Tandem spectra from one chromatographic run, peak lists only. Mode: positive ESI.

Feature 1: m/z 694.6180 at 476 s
256.2603 8
259.2363 4
259.2512 4
276.2696 100
277.2729 20
278.2860 6
311.2903 6
514.4960 11
516.5021 6
517.5255 6
533.5178 4
637.4778 13
638.4996 4
652.9769 5

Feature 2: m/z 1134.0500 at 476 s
160.0682 19
160.0784 26
172.0946 33
471.3938 100
472.4044 35
495.2535 17
563.3755 15
563.3968 52
564.3812 15
607.3845 22
685.3972 26
910.8981 11
985.6104 15
1117.6313 12

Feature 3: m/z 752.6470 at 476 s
95.0839 12
219.0611 13
233.0493 17
276.2688 100
277.2621 22
302.0595 13
303.0677 13
368.3103 13
379.1410 21
509.3328 14
530.4465 20
530.4970 15
548.4993 18
694.6687 15

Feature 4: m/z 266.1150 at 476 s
171.0849 8
173.0861 7
173.0998 7
181.0996 8
208.1155 7
223.0996 6
223.1115 11
223.1484 6
224.1448 6
236.1374 7
237.1297 7
251.1403 100
251.1783 10
252.1458 9

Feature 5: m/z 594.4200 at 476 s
156.0981 7
218.0597 7
218.0820 28
251.1831 6
252.1844 20
253.1937 16
254.1978 8
283.2399 8
293.2176 9
294.2276 7
307.2286 7
377.3173 100
378.3222 43
379.3263 12

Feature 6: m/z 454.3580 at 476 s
165.1254 37
218.0947 65
254.1929 59
300.2296 37
310.2345 69
354.2879 39
365.2767 48
394.2747 56
395.3820 41
396.3810 65
416.3627 98
416.4095 41
436.4218 100
440.3296 78

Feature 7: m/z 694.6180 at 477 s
133.1061 14
256.2548 23
276.2660 100
277.2662 27
352.3146 11
407.1793 22
456.3344 12
514.5052 16
515.5132 38
516.5233 17
532.5110 22
598.4781 26
637.4827 38
679.6434 14

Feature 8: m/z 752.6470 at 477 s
105.0692 16
184.0744 18
219.0674 17
272.2586 13
276.2664 100
277.2693 19
377.3275 22
530.4738 16
530.4945 14
531.5128 16
532.5024 18
563.5758 31
620.3950 14
752.6486 57

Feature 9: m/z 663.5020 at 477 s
383.1382 2
439.1983 13
439.2274 2
495.2656 100
496.2661 31
497.2712 3
551.3259 77
552.3322 29
553.3268 4
607.3890 44
608.3923 18
609.3891 3
663.4952 5

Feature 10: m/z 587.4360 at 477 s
81.0662 44
133.0648 64
143.0863 63
145.0636 58
157.1042 53
159.1196 49
171.0759 65
183.0817 70
186.0954 56
205.0954 100
263.1547 47
326.3039 64
328.2043 47
528.3820 59

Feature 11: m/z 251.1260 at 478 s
142.0745 19
143.0856 25
158.1095 19
171.1145 78
183.1180 31
195.1188 100
197.1307 30
198.1230 29
209.0835 19
209.1345 62
223.1503 52
233.1357 33
235.1564 20
237.1628 64

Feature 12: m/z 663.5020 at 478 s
383.1338 3
439.1987 19
440.2052 3
495.2642 100
496.2676 29
497.2654 8
551.3274 84
552.3292 29
553.3384 5
607.3910 45
608.3921 15

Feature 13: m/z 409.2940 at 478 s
81.0694 89
95.0883 100
149.1311 61
164.1482 68
173.0941 64
218.2017 66
227.1423 64
251.1343 100
251.1533 78
266.1789 75
269.1941 63
283.1591 73
335.2643 61
394.4052 92

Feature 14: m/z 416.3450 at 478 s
106.0844 18
122.0742 23
133.1048 16
147.1092 20
150.0686 79
151.0755 100
151.0891 28
154.0368 20
164.0718 33
177.0919 19
191.1028 88
191.1121 27
229.1174 23
400.2634 26

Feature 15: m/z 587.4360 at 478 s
68.0526 21
131.0432 24
171.1190 20
185.0969 27
227.0623 40
229.0858 33
279.1767 61
295.1959 31
298.1684 39
308.2949 27
421.2699 27
555.3889 61
556.3882 26
587.4313 100

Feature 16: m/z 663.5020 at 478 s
332.1300 2
383.1380 2
439.2043 12
440.1975 2
495.2666 100
496.2702 33
497.2665 3
551.3281 85
552.3317 29
553.3348 6
607.3909 43
608.3929 21
609.3966 3

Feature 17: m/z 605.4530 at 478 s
145.0645 26
181.1031 17
249.1267 28
249.1629 27
277.1589 60
281.1926 26
295.1678 38
309.1819 18
495.2666 100
496.2723 17
555.3784 59
556.3909 14
587.4046 54
588.4177 25

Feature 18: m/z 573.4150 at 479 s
145.0646 21
149.1341 14
197.0971 18
245.2256 14
253.1623 13
295.1709 23
313.1690 17
317.2562 14
377.3326 17
529.3719 14
530.3073 33
555.3790 100
556.3824 16
557.4102 34

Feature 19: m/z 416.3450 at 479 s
125.0611 18
139.0730 24
151.0768 36
175.1472 34
192.1086 100
227.1413 21
245.0419 16
258.1682 23
265.1566 37
267.2098 26
335.1562 29
355.7390 38
373.1723 30
376.1299 38

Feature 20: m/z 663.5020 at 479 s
383.1427 3
439.2038 10
440.2110 3
495.2654 100
496.2729 31
497.2645 4
551.3301 84
552.3326 27
553.3354 4
607.3914 36
608.3942 16
609.4002 5
663.4941 8

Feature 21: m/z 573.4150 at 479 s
105.0682 68
135.1108 51
185.1227 55
251.1905 56
259.1450 35
262.2530 67
293.1583 47
377.3154 42
425.3160 36
474.1932 64
547.4223 87
555.3597 36
555.3994 41
556.3788 100

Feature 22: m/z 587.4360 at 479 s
186.1331 37
223.1533 34
237.1657 32
251.1727 33
279.1755 86
295.1040 39
304.2208 32
306.2737 36
308.2899 100
332.1895 32
336.2291 33
495.2276 50
555.3774 51
561.3013 38

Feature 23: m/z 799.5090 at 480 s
114.9797 4
221.1345 2
377.3174 3
391.0778 100
392.0802 34
423.1037 13
424.1038 8

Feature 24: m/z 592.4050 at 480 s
69.0726 8
157.0995 8
211.1486 10
216.0680 17
218.0789 12
251.1778 24
252.1837 18
253.1940 19
254.2024 7
293.2309 19
377.3199 100
378.3266 55
519.4781 8
575.4222 10

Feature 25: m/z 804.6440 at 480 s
333.2069 3
599.5004 11
601.5091 16
601.5405 6
602.5250 4
621.4858 100
622.4918 36
623.4971 68
624.5062 20
745.4789 44
746.4479 6
746.4780 15
747.4894 36
748.5021 9

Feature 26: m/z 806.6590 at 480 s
146.9769 9
146.9867 9
377.3069 6
601.5203 14
621.4874 7
622.4849 26
623.4953 100
624.5004 22
746.4905 9
747.4946 85
748.4804 15
748.5093 15
749.5015 7
774.6230 6

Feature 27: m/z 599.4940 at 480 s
147.0920 12
175.0764 10
191.0770 11
229.1138 5
265.0670 8
276.2593 6
293.1523 13
301.2146 31
317.2127 8
321.2381 100
322.2440 24
322.2593 9
325.1747 9
581.5206 6

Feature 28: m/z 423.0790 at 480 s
93.0745 50
149.1289 100
189.1252 34
189.1622 71
199.1517 34
205.1881 47
213.1250 66
214.1318 52
239.1728 40
243.1378 57
297.1775 40
335.1992 44
367.3059 95
381.3111 33

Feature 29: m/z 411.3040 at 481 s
105.0748 49
133.0937 59
143.0826 47
173.1009 50
190.1345 25
201.1595 39
267.1755 52
269.1910 100
285.1888 25
309.2153 50
325.3693 25
341.2439 24
365.3238 25
393.3155 28

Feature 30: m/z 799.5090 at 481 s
246.1388 4
249.0897 4
342.0822 3
373.3190 3
377.3358 4
391.0766 100
392.0747 18
423.1071 6
460.2109 3
482.0514 4
737.3419 4
738.4176 3
739.4903 4
767.4901 4

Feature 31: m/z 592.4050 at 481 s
147.1087 48
181.0967 35
216.0636 28
253.1505 21
253.1966 41
278.1669 22
377.3120 100
377.3260 45
378.3120 43
495.2654 26
521.4252 43
551.4092 24
575.4095 22
592.4020 40

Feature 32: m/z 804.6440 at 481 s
146.9763 17
599.5057 28
600.4977 12
601.5072 27
621.4808 100
622.4987 81
623.5018 80
745.4279 14
745.4825 69
746.4810 31
747.4938 65
748.4907 12
748.5175 11
786.5243 10

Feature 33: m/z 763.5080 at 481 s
74.0975 23
102.1250 74
103.1273 23
250.1709 74
296.2502 24
297.0922 25
307.2474 24
341.1004 63
376.3112 100
377.3192 53
507.3811 29
603.5181 26
748.5287 25
761.6127 42

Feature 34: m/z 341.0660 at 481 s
213.0996 7
220.0869 7
269.0772 35
295.1026 8
297.0594 24
297.0748 82
298.0576 36
298.0815 100
298.3082 7
299.0872 71
312.0990 5
323.0817 16
325.0697 20
326.0741 10

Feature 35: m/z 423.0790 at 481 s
95.0890 100
107.0869 69
108.0888 34
149.1736 71
161.1350 36
189.0903 41
239.1474 36
248.1483 35
253.1876 43
317.2327 74
355.3044 36
367.2935 64
383.1572 35
407.2515 34

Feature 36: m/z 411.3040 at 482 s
81.0708 35
147.1169 32
159.1160 41
165.1707 31
173.0903 35
174.0999 77
198.1445 35
213.1273 65
227.1400 37
251.1801 46
269.1393 28
269.1811 100
270.1921 50
286.1853 29

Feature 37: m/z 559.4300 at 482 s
145.0966 36
147.1183 60
147.1354 46
171.1155 58
175.1466 47
199.1141 44
277.1575 47
279.1728 44
279.1880 38
281.1748 40
281.1903 100
332.2673 44
541.4036 67
543.3272 44

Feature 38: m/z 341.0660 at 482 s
240.2394 16
251.1894 44
269.0822 15
270.0864 14
281.0791 41
297.0703 100
298.0742 78
298.0893 42
299.0945 20
299.3045 18
300.0853 16
301.0770 17
312.0931 17
323.1011 68

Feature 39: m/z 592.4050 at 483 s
135.1162 22
143.0828 22
176.1192 58
195.1098 23
229.1878 21
268.1804 20
295.1714 100
297.1576 29
297.1898 25
298.1858 41
557.3917 26
576.3824 20
576.4190 57
577.4337 22

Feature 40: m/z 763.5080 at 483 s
102.1287 100
185.0780 7
238.1231 10
250.1678 7
283.2581 5
298.0827 14
340.0824 16
355.2672 5
377.3109 8
407.2379 12
567.4456 10
568.4456 7
627.4103 10
701.4118 5

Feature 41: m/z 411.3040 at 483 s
133.1067 66
145.0979 44
185.1200 58
215.1389 52
245.1545 100
251.1821 74
267.1799 44
271.2106 42
285.1855 54
324.2206 56
368.1336 46
393.3156 82
394.3309 94
395.3324 80

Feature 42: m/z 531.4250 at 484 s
146.0595 15
148.0433 3
162.0545 28
163.0693 3
173.0694 5
174.0546 100
175.0574 11
191.0724 5
191.0835 16
352.3596 4
495.3978 2
513.4045 39
514.4131 11
531.4225 5

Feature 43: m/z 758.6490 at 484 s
86.0974 12
104.1086 3
124.9992 4
184.0730 100
185.0799 8
498.3738 7
499.3925 2

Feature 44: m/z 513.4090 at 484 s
146.0562 11
146.0663 13
148.0400 7
162.0496 16
173.0660 4
174.0552 100
175.0589 16
177.1551 5
191.0794 14
191.0872 7
192.0832 3
251.1962 4
471.3917 5
513.4039 28

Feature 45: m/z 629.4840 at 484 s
131.0901 38
145.0639 47
175.1133 35
210.0998 34
249.1284 28
251.1450 37
267.1724 94
268.1749 63
277.1608 84
295.1709 100
313.1817 49
348.2455 47
533.4039 39
629.4932 83

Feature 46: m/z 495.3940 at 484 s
123.1234 4
159.0874 5
188.0686 6
303.1345 3
336.3167 6
336.3382 4
337.3260 6
450.3641 7
452.3626 7
478.0720 5
478.3724 25
479.3580 4
480.3821 12
495.3931 100

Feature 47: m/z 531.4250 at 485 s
144.0455 3
146.0596 15
148.0439 3
162.0552 24
163.0593 4
164.0602 2
173.0677 5
174.0549 100
175.0593 9
191.0804 20
353.3457 6
497.3911 2
513.4030 39
514.4081 14

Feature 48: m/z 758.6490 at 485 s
86.0970 10
125.0015 4
184.0730 100
185.0796 2
346.2613 2
498.3736 13
499.3874 3

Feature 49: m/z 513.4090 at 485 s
146.0566 11
146.0661 8
147.0610 2
160.0745 6
162.0615 7
173.0728 6
174.0555 100
175.0586 9
191.0806 11
363.1747 3

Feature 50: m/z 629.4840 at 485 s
97.0600 24
145.0674 33
167.0892 62
253.2021 23
285.1958 23
288.0951 24
295.1768 33
313.1790 66
317.2094 100
392.2202 43
551.3923 23
552.3866 60
570.4155 27
599.4222 24

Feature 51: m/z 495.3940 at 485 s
160.0774 4
176.0748 2
188.0659 3
188.0771 3
336.3258 5
383.1422 2
450.3753 3
451.3680 2
452.3648 1
477.3883 2
478.3758 15
479.3734 4
480.3639 4
495.3942 100

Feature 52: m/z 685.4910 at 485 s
219.1203 34
270.0838 18
356.0678 20
356.2356 18
434.1259 22
490.2918 18
569.3514 18
586.3918 100
611.4929 23
638.4814 23
640.4158 27
645.3963 40
651.4603 20
655.4454 37

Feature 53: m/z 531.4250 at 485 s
144.0448 3
146.0615 19
148.0391 5
162.0521 20
162.0609 7
173.0753 5
174.0545 100
175.0594 11
191.0818 16
352.3557 3
513.4052 28
514.3981 5
514.4224 6
515.4135 4

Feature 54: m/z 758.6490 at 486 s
86.0964 6
125.0003 2
184.0734 100
185.0684 4
185.0780 10
489.4478 2
498.3801 10

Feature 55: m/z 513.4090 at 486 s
146.0618 7
148.0430 4
160.0755 15
162.0572 10
173.0744 7
174.0546 100
175.0608 12
175.0822 5
191.0789 7
363.1713 5
378.3331 8
409.3602 6
443.2712 2
497.3803 3

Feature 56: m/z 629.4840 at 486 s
151.1559 14
171.1184 18
249.1441 29
251.1103 14
267.1739 29
295.1607 16
320.1223 14
326.2060 23
337.2660 100
349.2313 14
377.3210 14
421.2547 22
591.3748 14
598.4785 14

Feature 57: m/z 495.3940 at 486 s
160.0762 8
188.0652 21
188.0796 5
200.0651 4
236.1449 4
312.3342 8
336.3259 4
337.3411 4
440.2044 23
453.3319 4
461.3560 5
478.3693 35
479.3690 5
495.3919 100

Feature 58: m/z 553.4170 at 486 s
119.0810 100
169.1071 42
173.1307 37
178.0796 42
204.0995 45
277.1599 45
298.1779 33
383.1306 37
459.3046 29
476.3431 55
492.3170 34
495.2257 35
513.3875 40
537.4069 29

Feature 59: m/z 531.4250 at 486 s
91.0578 5
145.0658 7
146.0559 15
148.0394 11
162.0523 43
169.0538 5
174.0532 100
175.0615 12
191.0772 7
191.0876 6
262.2598 6
496.3990 8
513.4046 42
514.3904 8

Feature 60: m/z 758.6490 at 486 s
86.0971 8
124.9975 6
184.0736 100
185.0764 9
496.3642 3
498.3809 9

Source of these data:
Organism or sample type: Lecanicillium psalliotae
MS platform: Xevo TQ MS
Medium: coffee
Strain: H35
Title: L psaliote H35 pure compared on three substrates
